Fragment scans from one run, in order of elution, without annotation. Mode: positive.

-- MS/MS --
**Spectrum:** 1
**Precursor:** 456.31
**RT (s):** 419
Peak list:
214.91 (10000)
70.73 (6167)
84.58 (1488)
215.91 (1060)
169.07 (509)
194.90 (314)
102.44 (313)
240.82 (311)
212.87 (310)
167.02 (211)

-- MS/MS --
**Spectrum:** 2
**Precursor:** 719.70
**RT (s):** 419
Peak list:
70.73 (10000)
719.70 (7393)
487.78 (4722)
84.62 (3845)
115.37 (3672)
84.58 (2607)
225.87 (2371)
86.62 (1790)
101.46 (1405)
129.28 (1375)
488.80 (1274)
197.94 (1204)
72.73 (1091)
129.24 (975)
214.91 (972)
102.44 (632)
196.95 (593)
148.11 (541)

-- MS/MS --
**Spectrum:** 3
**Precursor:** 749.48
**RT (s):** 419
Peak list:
86.62 (10000)
287.99 (5610)
214.91 (3992)
171.04 (2573)
70.73 (2029)
175.01 (1042)
118.34 (1014)
129.28 (796)
288.99 (706)
72.73 (637)
87.61 (409)
456.31 (402)
69.74 (382)
215.91 (346)
84.58 (315)
172.03 (266)
176.01 (222)

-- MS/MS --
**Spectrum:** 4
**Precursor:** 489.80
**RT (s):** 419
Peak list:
70.73 (10000)
120.32 (3408)
216.90 (2424)
341.20 (2070)
244.87 (1898)
243.87 (1812)
147.13 (1019)
86.62 (840)
130.22 (755)
342.21 (667)
98.48 (659)
489.80 (522)
121.32 (351)
84.58 (349)
72.72 (342)
217.90 (315)
126.25 (284)
56.83 (217)

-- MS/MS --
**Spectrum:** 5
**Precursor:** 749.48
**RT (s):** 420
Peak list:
86.62 (10000)
287.99 (9258)
214.91 (6978)
171.04 (4124)
70.73 (2153)
175.01 (1816)
288.99 (1426)
118.34 (1394)
215.91 (761)
72.73 (671)
87.61 (659)
129.28 (629)
69.74 (506)
456.31 (424)
143.20 (373)
84.58 (370)
116.34 (347)
172.03 (265)

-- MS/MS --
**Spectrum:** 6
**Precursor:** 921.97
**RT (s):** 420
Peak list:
214.91 (10000)
70.73 (6792)
456.31 (2377)
84.58 (1295)
215.91 (1191)
457.33 (687)
102.44 (471)
338.14 (429)
169.07 (377)
167.02 (356)
71.72 (282)

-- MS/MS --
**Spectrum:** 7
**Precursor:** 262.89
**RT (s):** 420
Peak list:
120.32 (10000)
116.34 (5669)
70.73 (3572)
103.43 (3113)
72.73 (783)
77.64 (634)
121.32 (626)
91.53 (623)
183.02 (370)
108.39 (330)
55.84 (286)
93.53 (251)
105.41 (248)
117.34 (228)
140.70 (225)
136.20 (213)
120.30 (205)

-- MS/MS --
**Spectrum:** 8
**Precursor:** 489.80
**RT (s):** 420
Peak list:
70.73 (10000)
120.32 (3462)
216.90 (2404)
243.87 (2168)
244.87 (2072)
341.21 (2054)
86.62 (1014)
147.13 (878)
130.22 (682)
71.72 (547)
342.21 (502)
489.80 (463)
84.58 (462)
98.48 (358)
183.02 (291)
217.91 (275)
126.25 (259)
245.87 (212)

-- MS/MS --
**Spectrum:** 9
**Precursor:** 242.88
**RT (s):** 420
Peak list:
86.62 (10000)
84.58 (6499)
196.95 (3655)
129.24 (2539)
70.73 (1159)
69.74 (1115)
87.61 (684)
120.32 (599)
56.83 (443)
101.46 (328)
152.13 (297)
103.44 (286)
130.22 (286)
197.95 (283)
85.58 (277)
102.44 (263)
141.16 (255)
157.59 (227)

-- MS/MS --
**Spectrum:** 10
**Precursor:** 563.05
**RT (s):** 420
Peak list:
216.89 (10000)
230.85 (3413)
70.73 (1687)
86.62 (1400)
217.89 (879)
202.91 (726)
140.17 (320)
74.69 (309)
231.85 (301)
102.44 (277)
330.16 (251)
344.22 (227)

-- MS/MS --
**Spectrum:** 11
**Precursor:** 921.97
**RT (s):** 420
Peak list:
214.91 (10000)
70.73 (4270)
456.31 (2556)
215.91 (1030)
84.58 (646)
457.33 (536)
167.02 (251)
169.07 (241)
338.14 (223)
102.44 (221)
194.90 (212)

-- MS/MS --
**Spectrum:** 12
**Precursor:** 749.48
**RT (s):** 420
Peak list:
86.62 (10000)
287.99 (5664)
214.91 (4648)
171.04 (2695)
70.73 (2273)
175.01 (1294)
118.34 (1140)
288.99 (878)
129.28 (708)
72.73 (602)
69.74 (459)
84.58 (455)
215.91 (433)
456.31 (423)
87.61 (352)
116.34 (292)
172.04 (288)
102.44 (245)

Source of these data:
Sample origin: Pseudomonas aeruginosa
Instrument: timsTOF Pro
This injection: medium: LB medium; material: bacterial cell pellet; extract: methanol; strain: isolate MHH16050; time: grown to OD600 about 2; method: reversed-phase C18 LC-MS, ESI positive, timsTOF Pro
Dataset: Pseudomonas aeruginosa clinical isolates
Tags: Pseudomonas aeruginosa
